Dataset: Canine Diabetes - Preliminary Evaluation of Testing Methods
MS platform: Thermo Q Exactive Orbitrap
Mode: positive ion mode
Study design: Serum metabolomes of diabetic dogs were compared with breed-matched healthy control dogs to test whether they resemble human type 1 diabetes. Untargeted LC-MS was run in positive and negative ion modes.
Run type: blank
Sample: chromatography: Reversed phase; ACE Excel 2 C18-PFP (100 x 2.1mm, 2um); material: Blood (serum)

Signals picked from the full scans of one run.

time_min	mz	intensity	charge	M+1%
11.84	91.504	7.1e5	-	-
11.89	89.507	1.2e6	-	-
11.92	89.507	1.2e6	-	-
11.95	89.507	1.2e6	-	-
11.95	91.504	7.5e5	-	-
11.98	89.507	1.2e6	-	-
12.01	89.507	1.3e6	-	-
12.05	274.273	6.6e6	1	17
12.07	89.507	1.2e6	-	-
12.10	230.247	7.7e5	1	15
12.11	89.507	1.2e6	-	-
12.11	277.179	8.1e5	1	19
12.13	89.507	1.3e6	-	-
12.16	311.184	2.1e6	1	19
12.23	89.507	1.4e6	-	-
12.31	91.504	9.8e5	-	-
12.35	129.127	7.2e5	1	10
12.36	89.507	1.3e6	-	-
12.40	89.507	1.5e6	-	-
12.41	354.284	9.8e5	1	21
12.47	89.507	1.5e6	-	-
12.49	89.507	1.5e6	-	-
12.52	407.300	8.0e5	1	25
12.52	393.285	1.0e7	1	24
12.52	376.258	6.9e6	1	23
12.52	398.240	6.2e6	1	25
12.52	421.316	1.7e6	-	-
12.52	228.119	8.1e5	2	25
12.54	89.507	1.5e6	-	-
12.56	199.169	7.8e5	1	13
12.56	209.153	7.7e5	1	14
12.58	89.507	1.4e6	-	-
12.60	179.106	1.1e6	1	14
12.62	219.112	7.9e5	1	15
12.63	89.507	1.5e6	-	-
12.68	89.507	1.5e6	-	-
12.70	89.507	1.6e6	-	-
12.72	89.507	1.5e6	-	-
12.75	208.098	1.1e6	2	24
12.75	295.189	6.4e6	1	19
12.81	89.507	1.6e6	-	-
12.84	89.507	1.6e6	-	-
12.91	110.020	1.4e7	-	-
12.91	89.507	1.7e6	-	-
12.95	299.257	2.1e6	1	18
12.95	281.247	8.0e5	1	21
12.95	219.137	7.2e5	2	25
12.99	89.507	1.6e6	-	-
13.02	89.507	1.6e6	-	-
13.04	89.507	1.5e6	-	-
13.04	109.022	9.7e5	-	-
13.07	89.507	1.7e6	-	-
13.07	209.153	8.6e5	1	15
13.13	239.127	9.8e5	1	14
13.14	81.520	3.0e6	-	-
13.17	89.507	1.6e6	-	-
13.18	183.080	2.7e6	1	14
13.20	89.507	1.6e6	-	-
13.26	81.520	2.7e6	-	-
13.30	302.304	8.1e5	1	19
13.32	81.520	2.5e6	-	-
13.36	89.507	1.6e6	-	-
13.38	195.101	1.4e7	1	12
13.38	89.507	1.6e6	-	-
13.38	167.070	9.4e5	1	11
13.38	98.014	1.2e6	-	-
13.38	110.522	1.2e6	-	-
13.43	89.507	1.6e6	-	-
13.45	89.507	1.6e6	-	-
13.45	130.521	8.3e5	-	-
13.49	214.252	9.8e5	1	15
13.49	352.305	1.0e6	1	20
13.50	100.510	8.8e5	-	-
13.52	99.512	2.2e6	-	-
13.52	81.520	2.0e6	-	-
13.54	81.520	2.2e6	-	-
13.54	291.252	8.2e5	1	21
13.54	308.278	1.2e6	1	19
13.54	313.234	9.6e5	1	19
13.55	89.507	1.5e6	-	-
13.59	399.249	9.6e6	1	21
13.59	421.231	2.5e6	1	22
13.60	89.507	1.4e6	-	-
13.62	81.520	2.0e6	-	-
13.70	89.507	1.3e6	-	-
13.72	89.507	1.4e6	-	-
13.76	81.520	1.6e6	-	-
13.78	109.522	5.4e6	-	-
13.78	89.507	1.4e6	-	-
13.80	81.520	1.5e6	-	-
13.80	89.507	1.3e6	-	-
13.83	89.507	1.3e6	-	-
13.85	89.507	1.3e6	-	-
13.89	89.507	1.3e6	-	-
13.90	89.507	1.3e6	-	-
13.91	81.520	1.3e6	-	-
13.97	89.507	1.2e6	-	-
13.98	89.507	1.2e6	-	-
13.98	111.522	4.6e6	-	-
13.98	81.520	1.2e6	-	-
13.99	81.520	1.1e6	-	-
14.00	89.507	1.2e6	-	-
14.02	89.507	1.1e6	-	-
14.02	81.520	1.1e6	-	-
14.03	89.507	1.2e6	-	-
14.06	81.520	1.0e6	-	-
14.06	89.507	1.2e6	-	-
14.08	89.507	1.2e6	-	-
14.10	81.520	1.0e6	-	-
14.12	89.507	1.2e6	-	-
14.16	89.507	1.1e6	-	-
14.17	89.507	1.1e6	-	-
14.18	277.179	1.3e6	1	18
14.18	221.117	2.6e6	1	15
14.18	294.205	1.8e6	1	19
14.19	235.168	2.3e6	1	17
14.20	81.520	8.3e5	-	-
14.22	89.507	1.1e6	-	-
14.23	89.506	1.1e6	-	-
14.25	89.507	1.1e6	-	-
14.25	81.520	8.1e5	-	-
14.28	218.153	1.0e6	1	13
14.28	233.189	9.6e5	1	19
14.29	89.507	1.1e6	-	-
14.29	81.520	7.9e5	-	-
14.30	81.520	7.5e5	-	-
14.31	89.507	1.0e6	-	-
14.36	89.507	9.5e5	-	-
14.39	111.522	4.7e6	-	-
14.39	91.504	2.0e6	-	-
14.39	89.507	1.0e6	-	-
14.40	89.507	9.9e5	-	-
14.46	89.507	1.0e6	-	-
14.46	783.571	2.7e6	-	-
14.53	89.507	8.1e5	-	-
14.56	89.507	9.1e5	-	-
14.57	89.507	8.2e5	-	-
14.61	89.507	8.0e5	-	-
14.63	782.568	5.5e6	-	-
14.66	89.507	7.8e5	-	-
14.70	89.507	7.3e5	-	-
14.71	279.158	3.9e6	1	18
14.71	149.023	1.5e6	1	9
14.71	205.085	8.6e5	1	16
14.74	89.507	7.8e5	-	-
14.75	330.336	2.6e6	1	23
14.76	438.378	8.4e5	1	27
14.79	89.507	7.4e5	-	-
14.83	394.352	1.1e6	1	22
14.91	89.507	7.4e5	-	-
14.92	350.325	8.5e5	1	21
14.94	83.060	2.7e7	-	-
14.94	120.025	9.9e5	-	-
14.95	242.283	2.5e8	1	18
14.96	84.064	1.4e6	-	-
15.00	812.607	1.2e6	-	-
15.04	111.519	8.3e5	-	-
15.09	85.076	7.6e5	-	-
15.12	85.076	9.4e5	-	-
15.33	85.076	7.6e5	-	-
15.34	811.602	3.7e6	-	-
15.43	788.605	1.5e6	-	-
15.47	85.076	1.1e6	-	-
15.50	85.076	1.7e6	-	-
15.55	85.076	7.6e5	-	-
15.56	808.583	3.7e6	-	-
15.60	786.599	1.1e7	1	49
15.60	810.598	7.4e6	-	-
15.60	809.586	2.0e6	-	-
15.60	834.598	1.7e6	1	56
15.65	554.175	7.9e5	1	55
15.67	85.076	1.2e6	1	4
15.71	85.076	1.2e6	-	-
15.73	85.076	1.2e6	-	-
15.76	85.076	1.4e6	-	-
15.76	113.071	8.9e5	-	-
15.81	85.076	1.8e6	-	-
15.81	113.070	9.3e5	-	-
15.81	110.071	8.3e5	-	-
15.85	85.076	1.4e6	-	-
15.90	85.076	1.1e6	-	-
15.92	85.076	9.8e5	-	-
15.93	113.071	7.3e5	-	-
15.94	112.519	2.4e6	-	-
15.94	85.076	2.2e6	-	-
15.94	110.071	8.3e5	-	-
15.97	369.350	3.3e6	-	-
15.97	434.229	4.0e6	1	28
15.99	370.354	9.9e5	1	17
15.99	256.263	8.1e5	1	17
16.00	85.076	9.8e5	-	-
16.07	85.076	2.1e6	1	5
16.11	111.020	6.7e7	-	-
16.11	112.018	2.6e7	-	-
16.11	90.507	5.7e6	-	-
16.11	111.522	5.3e6	-	-
16.11	113.016	3.7e6	-	-
16.11	91.504	2.2e6	-	-
16.21	85.076	1.6e6	1	5
16.27	85.076	1.5e6	-	-
16.31	114.016	1.0e6	-	-
16.37	85.076	1.9e6	1	4
16.40	85.076	1.6e6	-	-
16.40	113.071	7.1e5	-	-
16.44	85.076	1.8e6	1	4
16.48	113.070	7.1e5	-	-
16.52	85.076	1.3e6	-	-
16.54	85.076	1.4e6	1	3
16.60	111.522	5.2e6	-	-
16.60	91.504	2.2e6	-	-
16.62	391.283	1.2e6	-	-
16.79	760.582	2.3e6	1	39
16.79	784.582	2.1e6	1	46
16.79	836.613	1.7e6	1	51
16.83	338.340	2.3e6	1	28
16.84	144.982	5.5e6	-	-
16.84	132.531	9.9e6	-	-
16.84	132.035	2.6e6	-	-
16.86	186.980	2.2e6	-	-
16.91	101.071	8.6e6	-	-
16.91	226.011	2.1e6	-	-
16.91	228.007	8.4e5	-	-
16.93	131.533	2.5e7	-	-
16.93	146.980	2.4e6	-	-
16.94	758.568	6.6e6	1	48
16.94	133.530	1.5e6	-	-
16.95	105.042	3.0e6	-	-
16.95	133.033	1.2e6	-	-
16.96	184.985	5.7e6	-	-
16.96	247.166	1.4e6	-	-
17.01	113.071	3.9e7	-	-
17.01	148.087	1.2e6	-	-
17.01	100.039	1.2e6	1	5
17.01	74.060	7.4e5	1	5
17.02	136.087	1.2e6	-	-
17.02	122.071	2.1e6	-	-
17.02	109.076	1.5e6	1	7
17.02	100.063	8.9e5	-	-
17.03	95.060	2.1e6	1	5
17.03	192.100	1.6e6	1	8
17.03	123.055	9.8e5	-	-
17.03	197.103	1.9e6	1	10
17.03	126.078	1.4e6	1	7
17.03	82.048	7.9e5	-	-
17.03	206.115	7.5e5	-	-
17.04	99.055	2.3e7	1	5
17.04	96.068	1.8e6	1	5
17.04	98.071	1.6e6	-	-
17.04	96.055	1.3e6	-	-
17.04	97.076	7.8e5	1	7
17.04	163.097	2.8e6	-	-
17.04	124.087	3.7e7	1	6
17.05	125.071	9.9e6	1	6
17.05	166.097	1.1e6	-	-
17.05	151.074	1.1e6	-	-
17.05	153.089	5.5e6	1	7
17.05	110.047	1.1e6	1	5
17.06	138.066	1.7e6	1	6
17.06	111.079	8.2e5	1	5
17.07	149.094	1.3e6	-	-
17.07	84.056	5.5e6	-	-
17.07	153.127	9.1e5	1	14
17.08	81.045	2.7e7	1	5
17.08	121.063	2.7e6	1	6
17.08	174.090	1.6e7	1	9
17.08	126.066	5.7e6	-	-
17.09	108.068	3.9e7	1	7
17.09	107.060	1.8e7	-	-
17.09	167.092	1.2e7	1	7
17.09	133.063	1.0e7	1	7
17.09	147.079	2.4e6	-	-
17.09	111.055	9.5e5	-	-
17.11	98.047	3.7e6	-	-
17.11	124.082	2.2e6	-	-
17.13	123.079	3.4e7	-	-
17.13	82.052	3.5e6	-	-
17.13	149.082	3.5e7	1	8
17.13	176.105	2.4e7	1	9
17.13	179.092	2.2e7	1	9
17.13	120.055	8.7e6	1	7
17.13	112.063	7.8e6	1	6
17.13	202.108	6.7e6	-	-
17.13	243.134	7.6e5	-	-
17.14	134.071	1.6e6	-	-
17.14	92.037	2.0e6	-	-
17.14	79.029	1.6e6	1	5
17.16	135.079	4.3e7	1	7
17.16	161.082	3.0e7	1	8
17.16	94.052	1.3e7	1	5
17.30	110.071	1.2e6	1	6
17.31	84.068	7.1e5	1	5
